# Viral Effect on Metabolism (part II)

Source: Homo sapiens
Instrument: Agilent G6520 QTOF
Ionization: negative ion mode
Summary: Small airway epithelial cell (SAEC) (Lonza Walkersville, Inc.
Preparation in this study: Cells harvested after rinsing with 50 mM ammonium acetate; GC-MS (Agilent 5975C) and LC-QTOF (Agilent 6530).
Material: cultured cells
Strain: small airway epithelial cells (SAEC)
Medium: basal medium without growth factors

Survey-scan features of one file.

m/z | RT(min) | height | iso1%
488.263 | 9.87 | 1.3e3 | -
217.004 | 9.87 | 1.2e3 | -
289.074 | 9.88 | 2.5e3 | -
437.097 | 9.88 | 2.2e3 | -
178.986 | 9.88 | 1.1e3 | -
494.296 | 9.90 | 1.7e3 | -
415.257 | 9.90 | 1.4e3 | -
272.086 | 9.90 | 1.2e3 | -
635.363 | 9.92 | 1.6e3 | -
383.119 | 9.92 | 1.4e3 | -
171.104 | 9.92 | 1.2e3 | -
501.265 | 9.93 | 1.4e3 | -
430.250 | 9.93 | 1.2e3 | -
517.283 | 9.95 | 1.3e3 | -
431.179 | 9.95 | 1.2e3 | -
609.358 | 9.97 | 1.5e3 | -
194.985 | 9.97 | 1.4e3 | -
265.026 | 9.97 | 1.4e3 | -
486.256 | 9.97 | 1.3e3 | -
344.996 | 9.97 | 1.2e3 | -
444.973 | 9.98 | 1.3e3 | -
121.029 | 10.00 | 2.2e3 | -
404.233 | 10.00 | 1.8e3 | -
217.008 | 10.00 | 1.5e3 | -
347.092 | 10.00 | 1.2e3 | -
444.253 | 10.00 | 1.1e3 | -
515.284 | 10.02 | 1.4e3 | -
441.106 | 10.02 | 1.2e3 | -
330.987 | 10.03 | 1.9e3 | -
267.146 | 10.03 | 1.8e3 | -
446.267 | 10.03 | 1.4e3 | -
165.020 | 10.03 | 1.3e3 | -
419.237 | 10.03 | 1.2e3 | -
625.389 | 10.03 | 1.2e3 | -
269.044 | 10.05 | 1.9e3 | -
235.002 | 10.05 | 1.5e3 | -
489.295 | 10.07 | 1.9e3 | -
517.276 | 10.07 | 1.7e3 | -
321.208 | 10.08 | 2.1e3 | -
235.041 | 10.08 | 1.8e3 | -
